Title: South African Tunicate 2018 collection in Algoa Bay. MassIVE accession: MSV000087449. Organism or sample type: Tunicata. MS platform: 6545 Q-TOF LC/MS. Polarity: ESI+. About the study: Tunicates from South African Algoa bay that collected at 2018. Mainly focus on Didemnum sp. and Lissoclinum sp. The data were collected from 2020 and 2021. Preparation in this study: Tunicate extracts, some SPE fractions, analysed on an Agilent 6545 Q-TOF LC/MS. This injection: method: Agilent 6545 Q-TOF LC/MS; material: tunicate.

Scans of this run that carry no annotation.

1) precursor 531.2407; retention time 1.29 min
89.058 [237]
123.042 [999]
124.044 [258]
137.057 [708]
164.078 [300]
177.111 [250]
179.068 [202]
181.081 [236]
195.096 [235]
196.082 [191]
197.076 [200]
199.126 [150]
207.058 [184]
211.094 [572]
254.107 [144]
267.118 [274]
325.159 [234]
491.787 [215]

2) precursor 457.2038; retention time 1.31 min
67.015 [182]
86.097 [558]
93.032 [201]
120.052 [280]
121.062 [999]
123.042 [936]
137.056 [662]
138.059 [245]
139.059 [188]
161.095 [163]
166.054 [161]
174.167 [250]
177.110 [386]
179.065 [300]
195.103 [170]
197.078 [505]
327.137 [231]
426.107 [305]

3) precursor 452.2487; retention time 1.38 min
55.055 [639]
57.034 [766]
58.063 [946]
59.052 [129]
67.055 [570]
70.040 [937]
71.088 [941]
93.068 [633]
98.067 [625]
103.040 [698]
178.905 [414]
197.095 [586]
199.180 [999]
338.786 [371]
419.905 [691]

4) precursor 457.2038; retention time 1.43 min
86.097 [999]
89.059 [356]
103.030 [228]
104.993 [221]
110.068 [424]
121.062 [697]
123.042 [263]
168.115 [44]
179.085 [196]
195.095 [442]
237.161 [50]
308.845 [127]
312.170 [27]
332.734 [118]
342.837 [65]
353.196 [44]
354.729 [41]

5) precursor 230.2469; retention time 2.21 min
56.966 [991]
59.929 [263]
84.959 [999]
85.001 [40]

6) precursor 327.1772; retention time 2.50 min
67.053 [356]
69.068 [999]
69.992 [473]
70.037 [384]
79.054 [474]
91.052 [573]
129.073 [359]
155.084 [420]
166.072 [153]
184.039 [23]
220.877 [158]

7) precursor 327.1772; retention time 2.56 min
55.053 [999]
69.071 [608]
76.026 [962]
117.056 [643]
182.924 [232]
244.105 [460]
244.136 [27]

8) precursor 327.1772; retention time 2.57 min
89.058 [528]
97.090 [908]
164.870 [496]
195.117 [999]
216.176 [229]
224.902 [530]
240.896 [52]
271.848 [98]

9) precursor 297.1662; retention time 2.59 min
67.056 [615]
69.069 [999]
101.019 [137]
102.924 [160]
110.975 [283]
114.917 [276]
122.104 [467]
170.969 [141]
171.860 [198]
176.880 [152]
197.130 [478]
250.838 [102]
254.207 [35]

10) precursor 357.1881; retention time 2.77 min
89.058 [999]
107.042 [202]
123.116 [74]
232.136 [288]
272.891 [251]
297.169 [570]
298.113 [268]
298.172 [622]
311.868 [304]
312.225 [133]
315.857 [64]
316.819 [358]
321.187 [175]
323.848 [64]
327.173 [726]
340.877 [169]
357.193 [954]

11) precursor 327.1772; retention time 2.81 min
69.071 [999]
70.073 [356]
83.083 [347]
97.065 [490]
117.068 [242]
140.916 [128]
192.859 [80]
197.096 [87]
202.891 [220]
210.135 [401]
246.885 [279]
258.897 [300]

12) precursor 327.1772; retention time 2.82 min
55.054 [999]
78.047 [737]
129.068 [304]
180.936 [179]
250.898 [512]
254.850 [135]
294.815 [628]
294.857 [22]
